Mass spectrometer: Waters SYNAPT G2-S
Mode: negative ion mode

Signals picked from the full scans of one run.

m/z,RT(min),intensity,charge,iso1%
239.084,7.77,4.6e2,-,-
463.268,7.77,3.0e2,-,-
604.869,7.77,2.5e2,-,-
216.853,7.83,5.0e2,-,-
289.617,7.83,3.8e2,-,-
495.330,7.83,3.7e2,-,-
439.268,7.83,2.2e2,-,-
465.209,7.91,1.0e3,-,-
144.923,7.91,5.3e2,-,-
337.202,7.97,3.4e2,-,-
238.932,7.97,3.2e2,-,-
240.907,7.97,3.0e2,-,-
520.912,7.97,2.1e2,-,-
159.893,7.97,1.9e2,-,-
425.288,8.05,5.1e2,-,-
285.207,8.05,3.1e2,-,-
135.894,8.05,2.1e2,-,-
310.930,8.05,1.6e2,-,-
353.178,8.05,1.6e2,-,-
269.130,8.10,4.0e2,-,-
248.080,8.10,3.2e2,-,-
367.215,8.10,3.2e2,-,-
600.225,8.10,2.0e2,-,-
381.230,8.10,1.8e2,-,-
295.138,8.16,7.1e2,-,-
225.067,8.16,3.5e2,-,-
111.009,8.16,1.9e2,-,-
213.015,8.24,1.9e2,-,-
114.990,8.24,1.5e2,-,-
170.944,8.24,1.4e2,-,-
315.254,8.30,9.0e2,-,-
328.903,8.30,6.6e2,-,-
396.890,8.30,4.9e2,-,-
411.239,8.30,3.2e2,-,-
238.834,8.30,2.4e2,-,-
435.204,8.38,1.2e3,-,-
280.115,8.38,2.1e2,-,-
191.918,8.38,1.6e2,-,-
121.030,8.38,1.3e2,-,-
437.221,8.43,7.3e2,-,-
177.903,8.43,2.7e2,-,-
199.851,8.43,2.6e2,-,-
191.021,8.43,2.0e2,-,-
473.283,8.43,1.8e2,-,-
194.906,8.51,9.7e2,-,-
173.871,8.51,2.0e2,-,-
104.954,8.51,1.9e2,-,-
309.175,8.57,6.7e2,-,-
118.927,8.57,5.2e2,-,-
256.847,8.57,1.8e2,-,-
274.885,8.63,5.3e2,-,-
262.912,8.63,2.8e2,-,-
269.214,8.63,2.4e2,-,-
309.152,8.71,7.9e2,-,-
114.934,8.71,6.2e2,-,-
180.069,8.71,1.9e2,-,-
343.250,8.76,1.2e3,-,-
407.187,8.76,8.8e2,1,31
184.915,8.76,2.1e2,-,-
150.915,8.90,3.9e2,-,-
398.885,8.90,2.5e2,-,-
146.939,8.98,7.0e2,-,-
271.228,8.98,5.6e2,-,-
381.113,8.98,3.2e2,-,-
365.140,9.04,1.2e3,-,-
183.013,9.04,1.0e3,-,-
240.910,9.04,3.1e2,-,-
367.246,9.10,5.9e2,-,-
187.942,9.10,5.6e2,-,-
303.200,9.10,4.2e2,-,-
148.919,9.10,3.3e2,-,-
102.949,9.18,5.3e2,-,-
330.900,9.18,4.0e2,-,-
294.830,9.18,3.8e2,-,-
279.163,9.23,6.6e2,-,-
194.924,9.23,3.5e2,-,-
111.009,9.23,2.4e2,-,-
328.903,9.31,7.5e2,-,-
297.244,9.31,7.1e2,-,-
192.929,9.37,6.1e2,-,-
394.890,9.37,5.2e2,-,-
322.827,9.37,3.0e2,-,-
179.055,9.37,2.6e2,-,-
626.790,9.37,2.6e2,-,-
696.779,9.37,1.8e2,-,-
190.928,9.45,1.2e3,-,-
326.903,9.45,1.1e3,-,-
260.916,9.45,5.4e2,-,-
342.874,9.45,4.5e2,-,-
578.785,9.45,4.3e2,-,-
154.947,9.45,3.9e2,-,-
810.667,9.45,3.8e2,-,-
196.025,9.45,3.6e2,-,-
290.859,9.45,3.5e2,-,-
374.819,9.45,3.2e2,-,-
648.775,9.45,3.0e2,-,-
700.703,9.45,2.9e2,-,-
734.742,9.45,2.0e2,-,-
351.220,9.45,1.8e2,-,-
238.835,9.51,6.0e2,-,-
